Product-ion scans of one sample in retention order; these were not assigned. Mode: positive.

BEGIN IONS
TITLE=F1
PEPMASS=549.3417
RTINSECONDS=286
120.0800 11
134.0981 15
180.1012 100
182.1030 15
215.1452 12
250.1636 10
257.1647 68
258.1674 12
305.1789 19
422.2426 18
505.9371 11
546.3284 11
547.2795 14
547.3357 43
END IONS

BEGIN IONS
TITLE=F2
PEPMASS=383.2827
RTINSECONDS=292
171.1373 100
172.1419 16
365.2520 8
END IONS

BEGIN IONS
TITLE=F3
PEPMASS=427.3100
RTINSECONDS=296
171.1368 100
172.1417 11
409.2804 13
410.2845 5
END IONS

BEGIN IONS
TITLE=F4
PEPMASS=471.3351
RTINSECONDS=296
171.1374 100
172.1407 11
453.3058 18
454.3091 5
END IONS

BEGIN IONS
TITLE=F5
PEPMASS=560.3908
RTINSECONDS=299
89.0595 5
133.0855 6
171.1375 100
172.1409 12
541.3589 18
542.3631 4
558.3858 40
END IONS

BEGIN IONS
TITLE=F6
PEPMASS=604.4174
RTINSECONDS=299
89.0603 5
133.0860 7
171.1374 100
172.1405 11
585.3846 13
586.3877 5
602.4117 44
END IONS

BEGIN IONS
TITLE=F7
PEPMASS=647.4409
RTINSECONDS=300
89.0596 6
133.0849 7
171.1375 100
172.1409 10
629.4119 12
647.4417 18
END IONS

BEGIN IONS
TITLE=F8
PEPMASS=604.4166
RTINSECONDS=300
89.0596 5
133.0857 6
171.1375 100
172.1411 11
585.3845 19
586.3883 4
602.4117 49
END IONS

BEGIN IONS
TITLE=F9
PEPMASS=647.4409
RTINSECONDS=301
89.0596 8
133.0847 6
171.1374 100
172.1409 10
629.4106 11
647.4405 15
END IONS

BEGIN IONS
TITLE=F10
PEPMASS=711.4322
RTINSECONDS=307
181.1600 5
199.1295 5
215.1267 5
268.1635 5
271.2076 5
391.2835 6
405.2082 4
411.1689 5
411.2500 17
413.2650 100
414.2650 22
415.2769 9
533.3716 4
709.3918 10
END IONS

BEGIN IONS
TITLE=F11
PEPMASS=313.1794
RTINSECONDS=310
91.0545 100
107.0893 33
111.0774 28
119.0791 36
133.0970 29
149.1296 31
155.0644 32
174.1889 57
255.1495 37
268.0991 27
269.1312 30
295.1616 49
295.2242 60
313.1835 75
END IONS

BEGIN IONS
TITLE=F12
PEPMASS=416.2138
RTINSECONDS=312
119.0847 100
120.0883 11
135.0801 14
416.2133 6
END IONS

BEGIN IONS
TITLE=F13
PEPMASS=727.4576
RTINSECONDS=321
133.0806 5
323.2572 6
357.2824 15
358.2854 6
359.2741 5
415.2802 100
416.2876 38
417.2940 5
433.2930 26
434.2925 14
667.2885 4
724.3089 5
725.3251 14
725.4184 7
END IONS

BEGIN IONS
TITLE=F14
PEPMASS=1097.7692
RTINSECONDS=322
339.2672 6
357.2782 100
358.2811 25
359.2816 4
375.2868 9
785.5942 21
786.5975 11
END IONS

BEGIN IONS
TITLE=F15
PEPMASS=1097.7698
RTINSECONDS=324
339.2670 6
357.2784 100
358.2810 26
375.2891 10
785.5934 35
786.5950 16
787.5980 5
END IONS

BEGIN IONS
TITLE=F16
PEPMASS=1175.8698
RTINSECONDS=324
339.2676 6
357.2785 100
358.2819 26
375.2887 14
783.5806 4
785.5928 41
786.5977 17
787.6018 4
END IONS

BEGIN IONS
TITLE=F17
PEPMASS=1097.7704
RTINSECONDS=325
339.2675 7
357.2780 100
358.2819 28
375.2885 11
785.5911 26
786.5986 14
END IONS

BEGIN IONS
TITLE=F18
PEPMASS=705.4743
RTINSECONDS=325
175.1462 4
184.0727 11
215.1797 4
247.1701 4
337.2526 13
339.2710 6
355.2620 29
356.2652 8
357.2779 100
358.2806 25
359.2827 4
373.2739 26
374.2777 6
375.2909 7
END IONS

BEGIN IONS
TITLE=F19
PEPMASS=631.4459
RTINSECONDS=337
89.0600 6
133.0856 7
199.1688 100
200.1725 15
613.4160 11
631.4474 14
END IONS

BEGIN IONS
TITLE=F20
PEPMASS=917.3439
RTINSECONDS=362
149.0219 21
193.0479 9
300.2889 4
385.0948 14
533.0965 5
568.8756 4
577.1342 100
578.1337 34
579.1414 6
825.5574 5
857.4141 5
913.4441 7
915.5275 5
END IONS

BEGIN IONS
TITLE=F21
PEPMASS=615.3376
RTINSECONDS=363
89.0615 14
133.0860 19
159.1220 9
174.1328 9
175.1456 16
188.1009 9
199.1693 100
200.1702 16
227.2078 13
315.2310 14
316.2369 11
612.3121 22
613.3223 8
613.3661 8
END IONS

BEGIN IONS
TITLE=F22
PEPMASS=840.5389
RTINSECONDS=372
89.0600 2
133.0856 2
227.2001 3
228.2021 3
639.3558 3
836.5853 2
837.5024 6
838.0071 5
838.5123 2
839.0109 1
840.5387 100
END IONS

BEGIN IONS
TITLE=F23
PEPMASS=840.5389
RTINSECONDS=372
227.2011 3
228.2034 2
639.3574 2
836.5856 2
837.5057 2
838.0071 2
840.5382 100
END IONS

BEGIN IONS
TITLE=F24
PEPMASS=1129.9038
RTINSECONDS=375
163.1482 4
195.1377 5
249.1844 4
263.2001 5
323.2732 6
341.2839 12
359.2944 100
360.2979 26
735.5938 5
753.6046 27
754.6069 14
END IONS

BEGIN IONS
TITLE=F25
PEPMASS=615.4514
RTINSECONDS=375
89.0595 4
133.0858 5
227.2001 100
228.2033 14
597.4218 10
615.4525 11
END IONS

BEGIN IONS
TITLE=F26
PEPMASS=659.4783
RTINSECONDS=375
89.0598 6
133.0858 6
227.2001 100
228.2035 16
641.4478 8
659.4780 14
END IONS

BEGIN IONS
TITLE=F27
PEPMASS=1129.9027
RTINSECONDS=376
195.1373 5
249.1844 4
323.2725 5
341.2833 11
359.2943 100
360.2976 25
735.5938 9
736.5956 5
753.6040 41
754.6069 21
755.6117 6
END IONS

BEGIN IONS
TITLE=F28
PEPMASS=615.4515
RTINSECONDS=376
133.0860 5
227.2001 100
228.2034 15
597.4214 10
615.4512 11
END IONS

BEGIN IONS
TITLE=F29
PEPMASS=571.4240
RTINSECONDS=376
89.0596 4
133.0854 4
227.2000 100
228.2029 15
553.3947 14
554.3978 4
571.4248 8
END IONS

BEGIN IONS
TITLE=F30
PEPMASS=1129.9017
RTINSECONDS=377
149.1323 4
195.1371 5
249.1848 5
263.1995 5
323.2722 5
341.2837 12
359.2938 100
360.2970 26
735.5924 7
753.6041 28
754.6066 16
END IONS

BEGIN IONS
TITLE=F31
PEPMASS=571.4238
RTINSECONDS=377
89.0598 4
133.0852 4
227.1998 100
228.2035 16
553.3950 13
571.4253 8
END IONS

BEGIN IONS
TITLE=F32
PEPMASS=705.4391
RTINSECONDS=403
124.9998 5
184.0729 100
185.0753 9
703.5773 7
705.4411 45
END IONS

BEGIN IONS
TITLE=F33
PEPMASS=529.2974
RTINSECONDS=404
89.0585 8
133.0853 7
254.1444 3
255.2317 67
256.2358 8
315.2147 4
327.2008 3
414.7647 3
457.2738 19
519.8619 5
522.3391 6
526.3592 3
527.3867 4
529.2986 100
END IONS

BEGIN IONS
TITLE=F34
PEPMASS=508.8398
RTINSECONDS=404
89.0594 9
133.0848 14
177.1096 7
227.2006 100
228.2032 15
255.2310 69
256.2343 13
465.3379 4
507.2857 6
END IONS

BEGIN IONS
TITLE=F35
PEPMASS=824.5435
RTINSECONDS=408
255.2326 3
256.2332 3
595.3294 2
820.5925 2
824.5436 100
END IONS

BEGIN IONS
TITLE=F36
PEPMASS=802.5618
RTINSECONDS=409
89.0598 6
133.0854 9
177.1114 4
255.2308 100
256.2346 18
802.5644 6
END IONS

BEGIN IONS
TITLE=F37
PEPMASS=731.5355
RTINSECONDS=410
89.0599 5
133.0855 5
255.2311 100
256.2348 18
713.5061 10
731.5361 29
END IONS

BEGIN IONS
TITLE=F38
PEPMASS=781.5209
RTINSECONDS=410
779.5141 100
781.5211 11
END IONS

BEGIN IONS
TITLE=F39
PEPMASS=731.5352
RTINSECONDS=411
89.0600 5
133.0853 6
255.2312 100
256.2344 17
713.5048 10
731.5349 28
END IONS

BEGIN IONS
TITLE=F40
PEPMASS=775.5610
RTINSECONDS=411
89.0601 6
133.0854 7
255.2310 100
256.2348 17
775.5613 13
END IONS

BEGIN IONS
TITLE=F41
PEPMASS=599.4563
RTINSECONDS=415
255.2311 100
256.2344 17
581.4255 11
599.4551 9
END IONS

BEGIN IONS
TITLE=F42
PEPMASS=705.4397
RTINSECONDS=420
124.9990 4
184.0726 100
185.0739 5
199.1311 5
375.1983 6
447.2223 10
475.2521 4
547.3085 43
548.3120 12
563.3038 36
564.3027 16
702.4456 6
703.5778 8
705.4408 33
END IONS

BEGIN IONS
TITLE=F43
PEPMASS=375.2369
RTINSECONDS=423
109.1019 9
117.0720 10
149.1070 8
177.1683 10
188.9346 9
199.1310 100
211.2000 10
237.1833 11
238.2226 9
242.1763 8
299.2619 11
343.3132 9
359.3401 8
373.2367 13
END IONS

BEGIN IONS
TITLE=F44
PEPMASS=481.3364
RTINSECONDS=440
89.0593 17
131.0702 4
133.0853 21
177.1092 11
283.2626 100
284.2659 19
END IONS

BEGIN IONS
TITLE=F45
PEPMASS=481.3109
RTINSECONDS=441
89.0601 23
133.0860 20
177.1130 13
221.1386 4
283.2626 100
284.2677 14
481.3079 94
END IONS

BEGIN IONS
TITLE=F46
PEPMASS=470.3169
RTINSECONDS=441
89.0607 6
95.0865 4
133.0853 7
239.2369 7
283.2617 100
284.2657 19
470.3146 12
END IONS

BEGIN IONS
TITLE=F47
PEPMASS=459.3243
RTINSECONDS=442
89.0593 23
133.0852 24
177.1122 7
239.2391 4
283.2631 100
284.2659 20
END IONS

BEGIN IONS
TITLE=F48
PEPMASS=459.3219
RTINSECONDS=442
87.0421 5
89.0593 24
124.0811 5
133.0856 30
177.1101 14
221.1369 6
283.2627 100
284.2648 23
285.2719 4
END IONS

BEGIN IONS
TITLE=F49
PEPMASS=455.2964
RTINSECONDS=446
95.0832 7
119.0906 5
165.1606 5
166.0891 9
203.1045 4
231.2087 5
232.0349 5
249.1785 4
255.2289 4
283.2653 9
334.2812 4
396.2492 8
453.3152 10
455.2973 100
END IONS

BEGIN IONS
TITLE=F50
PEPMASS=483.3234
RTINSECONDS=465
89.0625 8
170.0756 5
459.4774 5
481.2560 5
481.3514 100
483.3300 45
END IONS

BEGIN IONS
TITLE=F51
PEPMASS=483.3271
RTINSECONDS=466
109.0945 4
143.0879 7
361.3201 5
377.2541 4
481.2647 8
481.3490 100
483.3297 28
END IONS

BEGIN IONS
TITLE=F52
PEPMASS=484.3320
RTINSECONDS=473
89.0599 26
95.0830 6
111.1196 6
117.0922 17
123.1134 8
135.1017 8
144.0757 11
151.1436 6
173.1524 8
269.3159 6
311.2915 100
312.2941 29
481.3463 11
482.3970 9
END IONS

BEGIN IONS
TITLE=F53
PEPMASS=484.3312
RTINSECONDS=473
89.0611 7
133.0853 5
144.0745 4
188.1031 6
267.2666 4
311.2937 100
312.2970 25
313.2968 4
481.3481 5
END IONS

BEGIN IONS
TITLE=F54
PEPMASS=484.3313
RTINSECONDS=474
89.0587 6
166.0902 4
267.2688 10
311.2927 100
312.2968 20
END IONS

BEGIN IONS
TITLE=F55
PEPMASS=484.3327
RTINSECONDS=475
89.0598 5
95.0853 4
133.0865 9
177.1102 5
188.1032 5
267.2658 7
311.2947 100
312.2976 28
313.2988 5
END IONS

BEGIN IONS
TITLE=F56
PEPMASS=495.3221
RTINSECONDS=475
89.0595 10
133.0854 14
177.1131 17
221.1423 6
311.2948 100
312.2983 15
313.2938 5
495.3208 60
END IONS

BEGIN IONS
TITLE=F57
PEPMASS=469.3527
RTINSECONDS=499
81.0676 9
115.0754 6
132.1044 7
178.1324 9
191.1403 6
205.1205 7
207.1827 7
291.2978 13
316.1781 6
326.2924 8
411.3529 11
466.5410 15
467.5395 22
469.3501 100
END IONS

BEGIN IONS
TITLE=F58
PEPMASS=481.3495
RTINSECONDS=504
87.0406 5
95.0854 4
97.1007 6
133.0724 4
136.0859 4
147.0766 5
183.0615 4
191.0995 3
313.2764 6
328.3089 5
375.7072 5
465.8699 5
479.2324 4
481.3541 100
END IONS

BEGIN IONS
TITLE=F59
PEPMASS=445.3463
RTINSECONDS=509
133.8707 7
134.0717 7
137.0950 8
139.0804 11
183.1735 7
183.1949 8
287.2028 10
294.2182 7
311.2349 8
311.2942 100
312.3017 19
355.3196 10
443.2559 7
443.3327 21
END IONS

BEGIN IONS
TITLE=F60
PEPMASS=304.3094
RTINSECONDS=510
80.0498 100
239.9388 16
277.1083 21
285.1528 11
285.1836 15
302.2215 14
302.2789 10
END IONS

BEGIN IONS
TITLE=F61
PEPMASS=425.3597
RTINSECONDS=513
86.0958 2
111.1161 2
121.1025 3
132.1001 2
135.1155 3
159.1119 2
171.0776 2
260.0355 3
331.2734 2
355.2990 2
367.2706 3
407.3445 4
423.3361 3
425.3597 100
END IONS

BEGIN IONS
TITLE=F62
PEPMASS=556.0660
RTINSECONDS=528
83.0854 5
99.0798 4
101.0953 4
117.0884 19
175.1352 6
186.1245 5
227.1971 4
233.1757 11
553.4065 100
554.4125 55
END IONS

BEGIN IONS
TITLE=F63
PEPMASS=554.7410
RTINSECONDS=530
115.0742 41
117.0891 100
119.0878 32
133.0859 28
137.1286 34
146.1097 24
172.1195 25
175.1335 73
186.1191 32
227.2011 38
233.1762 26
244.1654 47
273.1832 30
373.3886 28
END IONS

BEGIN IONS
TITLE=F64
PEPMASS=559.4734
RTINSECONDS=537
147.1159 26
175.1297 13
177.1077 11
177.1589 12
279.1747 17
283.2734 14
417.3760 23
419.3188 12
433.3022 18
542.4929 18
556.5162 15
556.5598 14
557.4514 27
559.4811 100
END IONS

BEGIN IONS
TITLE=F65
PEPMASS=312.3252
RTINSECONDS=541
83.0692 6
83.0863 13
95.0856 8
113.1322 6
123.1157 10
136.1254 9
175.1047 6
199.1099 5
281.3004 5
307.8929 5
310.3069 15
312.3298 100
END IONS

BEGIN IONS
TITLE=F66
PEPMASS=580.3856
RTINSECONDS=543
83.0855 13
115.0747 9
227.2026 21
255.2287 16
256.2377 10
279.2314 14
283.2723 15
311.2933 14
344.2660 10
373.2491 9
561.4891 22
577.9074 11
578.5062 9
580.3887 100
END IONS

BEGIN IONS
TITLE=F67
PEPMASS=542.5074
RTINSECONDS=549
237.2223 15
238.2533 14
252.2683 24
254.2407 13
256.2551 11
270.2790 56
489.5161 12
506.4992 15
524.5060 100
525.5062 48
540.4357 28
540.5062 18
540.5475 24
542.5155 92
END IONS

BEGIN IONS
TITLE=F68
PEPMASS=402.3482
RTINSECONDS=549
123.0434 5
125.0665 5
136.0515 33
137.0585 50
138.0667 19
150.0642 14
163.0756 5
177.0915 35
178.0910 9
191.1062 5
219.1377 4
228.2016 5
348.2651 4
402.3497 100
END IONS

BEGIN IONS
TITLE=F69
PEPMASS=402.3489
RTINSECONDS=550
121.0665 3
123.0427 2
135.0809 1
136.0499 7
137.0595 30
138.0665 12
149.0933 2
150.0687 2
163.0746 1
177.0905 17
191.1056 4
192.1123 3
400.3141 2
402.3485 100
END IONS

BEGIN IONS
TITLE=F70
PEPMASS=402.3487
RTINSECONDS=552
111.1156 2
136.0522 8
137.0582 28
138.0652 12
139.0697 2
150.0679 3
163.0750 2
177.0890 34
178.0939 3
191.1087 5
192.1110 3
206.1228 2
383.3651 2
402.3482 100
END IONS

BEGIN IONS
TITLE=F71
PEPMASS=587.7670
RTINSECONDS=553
115.0742 16
117.0909 68
137.1063 16
146.1142 24
175.1326 100
204.1518 34
233.1766 24
291.2208 12
334.2346 11
349.2624 10
584.4520 75
585.4366 15
585.5917 10
586.0323 9
END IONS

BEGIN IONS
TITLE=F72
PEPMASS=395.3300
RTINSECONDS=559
117.0918 11
136.1095 7
157.1016 6
163.1449 7
169.1111 9
197.1240 5
220.0141 5
225.0628 7
268.1859 5
271.2045 7
369.6546 6
393.2189 12
395.3339 100
END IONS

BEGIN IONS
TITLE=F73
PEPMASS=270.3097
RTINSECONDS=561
83.0862 41
148.0859 55
163.1521 76
173.1328 100
227.1972 90
229.2346 47
265.9304 49
END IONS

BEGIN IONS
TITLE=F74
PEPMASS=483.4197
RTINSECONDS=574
95.0843 18
107.0826 9
121.1004 10
160.1203 11
161.1375 16
165.0905 21
221.1530 14
249.1790 8
273.2583 8
332.3873 8
480.5143 100
481.2475 8
481.5160 85
481.5582 20
END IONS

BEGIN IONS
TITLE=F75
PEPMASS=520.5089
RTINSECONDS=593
252.2641 6
264.2691 100
265.2743 14
282.2826 19
283.2827 7
502.4890 5
520.5131 63
END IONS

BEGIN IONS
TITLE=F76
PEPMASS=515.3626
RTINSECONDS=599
165.0887 45
239.1430 43
272.2531 43
288.0314 100
295.7350 55
346.2378 53
349.1811 49
446.2585 51
450.4898 63
453.1997 65
473.1362 47
512.4471 65
512.4915 45
513.4177 67
END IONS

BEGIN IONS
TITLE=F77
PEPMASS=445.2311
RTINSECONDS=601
81.0695 21
133.0962 31
256.2693 26
292.1245 20
342.2034 31
357.1932 23
367.1891 24
399.2345 83
400.2298 19
441.3405 26
443.2117 22
443.3016 100
443.4210 26
END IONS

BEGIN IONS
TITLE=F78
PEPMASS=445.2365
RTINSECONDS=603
95.0855 6
192.9793 5
193.0839 6
205.0945 7
288.2662 6
290.2124 10
341.1806 6
389.2996 9
399.2352 15
443.2477 6
443.3277 17
443.4040 6
445.2427 100
END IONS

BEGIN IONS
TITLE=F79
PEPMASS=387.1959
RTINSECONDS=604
119.0718 3
144.0418 3
161.9732 3
231.2054 3
319.0119 3
320.1532 2
341.1990 8
341.9566 2
343.2061 3
373.7957 3
379.2604 2
385.2529 31
385.2920 9
387.1960 100
END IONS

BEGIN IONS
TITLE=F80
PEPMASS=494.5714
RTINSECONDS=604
87.0426 11
98.9848 12
123.1161 11
165.0955 25
250.9518 10
284.1880 11
314.2219 8
419.2630 7
421.8064 7
427.0056 7
440.2438 7
491.4266 7
492.4865 8
494.5713 100
END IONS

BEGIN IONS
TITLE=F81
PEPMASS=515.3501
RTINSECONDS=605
86.0901 8
133.0722 5
171.1325 5
234.1177 4
245.2296 7
310.2538 7
443.3366 4
500.4216 4
512.2062 12
512.4913 10
512.5226 5
513.4070 5
513.5117 11
515.3568 100
END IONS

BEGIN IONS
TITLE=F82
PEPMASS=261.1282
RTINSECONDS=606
232.0946 6
261.1315 100
END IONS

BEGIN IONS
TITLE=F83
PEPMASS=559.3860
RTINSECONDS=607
84.0433 7
87.0434 19
179.1082 6
184.1290 6
264.2671 10
327.2640 6
373.1127 6
439.9543 6
457.2956 8
515.3209 9
556.5286 7
557.3569 10
557.4152 8
559.3851 100
END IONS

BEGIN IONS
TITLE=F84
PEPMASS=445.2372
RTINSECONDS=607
83.0855 6
111.0795 7
162.0171 6
187.0440 7
249.1805 6
258.1404 6
261.1261 7
346.2711 6
399.2392 12
442.3746 8
442.8200 6
443.3029 49
443.3343 31
445.2385 100
END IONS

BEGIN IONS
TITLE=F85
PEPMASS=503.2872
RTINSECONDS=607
182.9975 6
245.1438 6
366.9987 6
371.3217 6
399.2292 6
437.2201 6
457.2666 13
458.2909 10
484.3586 10
500.4913 9
501.3386 6
501.3863 10
501.5189 5
503.2838 100
END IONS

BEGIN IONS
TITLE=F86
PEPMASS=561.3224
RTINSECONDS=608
107.0841 7
121.0973 8
133.0987 7
264.2727 20
310.3063 15
397.3527 8
404.2567 6
515.3252 23
546.5385 10
559.2843 6
559.3821 100
559.5433 23
559.5987 7
561.3231 90
END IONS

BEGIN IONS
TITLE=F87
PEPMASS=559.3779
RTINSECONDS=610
84.0881 6
124.0397 6
178.8900 7
181.1176 8
237.0274 7
262.2483 7
429.3603 6
485.7101 7
515.3636 6
552.9472 6
557.3641 12
557.5402 8
557.5757 6
559.3813 100
END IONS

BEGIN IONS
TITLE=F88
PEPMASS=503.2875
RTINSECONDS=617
133.0908 11
165.1310 10
172.9769 7
199.1161 6
222.9217 6
274.0109 7
344.1790 6
399.2281 6
421.2170 6
457.2809 12
501.2218 6
501.3377 9
501.4755 13
503.2841 100
END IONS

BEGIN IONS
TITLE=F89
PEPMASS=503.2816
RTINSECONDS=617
87.0476 5
161.0780 6
218.1835 5
291.2830 5
374.1124 6
425.3782 6
438.2421 6
457.2803 13
473.4274 5
499.3819 6
500.3739 5
500.5331 5
501.3489 6
503.2820 100
END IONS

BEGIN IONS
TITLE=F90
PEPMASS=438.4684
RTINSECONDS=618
98.9844 100
116.1048 10
116.9968 9
189.0894 9
208.0837 8
214.8834 8
242.2518 7
338.1407 10
368.9688 9
433.2866 7
434.9624 9
436.2190 15
436.4543 9
438.4723 75
END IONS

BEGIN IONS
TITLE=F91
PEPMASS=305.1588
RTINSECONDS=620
80.0483 8
84.0463 12
167.9797 9
303.1324 12
305.1565 100
END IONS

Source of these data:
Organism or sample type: Homo sapiens
Mass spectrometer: maXis impact HD
Method: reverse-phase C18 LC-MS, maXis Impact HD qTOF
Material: stool (fecal swab)
Extract: 90% ethanol-water
Title: American Gut Phase 1 - Metabolomics
Tags: human, stool, fecal, metabolome
Accession: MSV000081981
